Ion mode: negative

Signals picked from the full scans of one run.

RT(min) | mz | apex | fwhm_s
1.46 | 111.008 | 1.8e2 | 5
1.46 | 191.017 | 1.8e2 | 5
1.46 | 318.900 | 1.1e2 | 8
1.46 | 162.892 | 8.5e1 | 163
1.46 | 316.899 | 8.0e1 | 5
1.46 | 315.899 | 7.5e1 | 4
1.46 | 404.942 | 6.7e1 | 8
1.46 | 312.898 | 6.6e1 | 4
1.46 | 320.901 | 6.6e1 | 3
1.46 | 250.941 | 5.4e1 | 45
1.46 | 403.940 | 3.4e1 | 7
1.48 | 436.037 | 7.2e1 | 7
1.48 | 406.944 | 4.4e1 | 8
1.48 | 403.950 | 3.1e1 | 7
1.51 | 156.894 | 5.3e1 | 47
1.55 | 272.924 | 5.3e1 | 7
1.55 | 456.885 | 4.5e1 | 8
1.56 | 128.031 | 5.1e2 | 8
1.56 | 129.038 | 6.6e1 | 6
1.56 | 267.926 | 6.5e1 | 5
1.56 | 122.968 | 4.9e1 | 8
1.56 | 455.886 | 3.9e1 | 7
1.56 | 359.970 | 3.6e1 | 7
1.56 | 494.951 | 3.6e1 | 4
1.56 | 460.886 | 3.3e1 | 7
1.58 | 314.991 | 1.5e2 | 5
1.58 | 310.995 | 1.4e2 | 6
1.58 | 273.924 | 1.1e2 | 7
1.58 | 499.951 | 9.0e1 | 6
1.58 | 271.924 | 7.7e1 | 5
1.58 | 270.924 | 6.7e1 | 7
1.58 | 309.988 | 6.2e1 | 5
1.58 | 275.922 | 4.5e1 | 9
1.58 | 305.993 | 4.4e1 | 6
1.58 | 384.955 | 4.0e1 | 5
1.58 | 269.922 | 3.9e1 | 9
1.58 | 382.953 | 3.2e1 | 5
1.60 | 497.955 | 1.4e2 | 6
1.60 | 458.886 | 7.0e1 | 7
1.60 | 495.955 | 6.0e1 | 6
1.60 | 275.926 | 5.3e1 | 7
1.60 | 452.886 | 3.4e1 | 6
1.63 | 161.894 | 4.2e1 | 17
1.68 | 246.938 | 2.7e1 | 10
1.70 | 158.893 | 3.2e1 | 19
1.72 | 304.784 | 2.6e1 | 14
1.73 | 158.889 | 4.4e1 | 9
1.80 | 120.997 | 4.4e1 | 5
1.82 | 122.971 | 3.4e1 | 8
1.87 | 611.137 | 1.3e2 | 7
1.87 | 250.943 | 3.6e1 | 16
1.96 | 246.936 | 2.9e1 | 23
1.97 | 450.053 | 2.5e2 | 4
2.01 | 130.084 | 5.4e1 | 6
2.06 | 1324.402 | 3.0e1 | 4
2.07 | 248.936 | 3.6e1 | 16
2.14 | 144.892 | 2.5e1 | 14
2.16 | 122.023 | 1.5e2 | 4
2.18 | 303.069 | 2.6e2 | 3
2.18 | 404.993 | 5.1e1 | 3
2.18 | 250.941 | 2.6e1 | 8
2.18 | 447.990 | 2.5e1 | 7
2.21 | 500.137 | 3.0e2 | 4
2.21 | 158.891 | 4.0e1 | 69
2.28 | 592.025 | 8.4e1 | 3
2.28 | 594.024 | 3.9e1 | 4
2.31 | 248.940 | 3.2e1 | 11
2.38 | 224.053 | 9.4e1 | 3
2.43 | 303.066 | 9.8e2 | 7
2.43 | 164.894 | 3.8e1 | 40
2.45 | 122.970 | 3.3e1 | 10
2.53 | 250.939 | 3.0e1 | 38
2.55 | 480.034 | 9.0e1 | 5
2.55 | 481.028 | 7.4e1 | 5
2.57 | 477.022 | 3.1e2 | 8
2.60 | 248.939 | 3.5e1 | 17
2.70 | 768.155 | 6.8e1 | 5
2.70 | 347.916 | 6.5e1 | 4
2.70 | 136.015 | 6.4e1 | 4
2.70 | 352.912 | 5.0e1 | 3
2.79 | 248.935 | 3.4e1 | 14
2.82 | 478.082 | 1.4e3 | 3
2.86 | 156.893 | 3.4e1 | 14
2.92 | 713.223 | 3.9e2 | 6
2.98 | 250.941 | 2.8e1 | 13
3.03 | 743.236 | 1.1e2 | 4
3.04 | 156.894 | 3.4e1 | 35
3.08 | 160.892 | 5.4e1 | 81
3.09 | 508.094 | 5.3e2 | 3
3.11 | 478.029 | 6.7e1 | 5
3.11 | 841.094 | 3.7e1 | 5
3.13 | 476.001 | 3.1e1 | 7
3.15 | 146.898 | 2.6e1 | 28
3.23 | 387.125 | 7.7e2 | 3
3.23 | 489.013 | 2.3e2 | 3
3.23 | 482.042 | 2.0e2 | 5
3.23 | 544.966 | 9.1e1 | 7
3.23 | 585.950 | 2.7e1 | 6
3.25 | 179.067 | 3.5e2 | 4
3.25 | 471.146 | 2.4e2 | 7
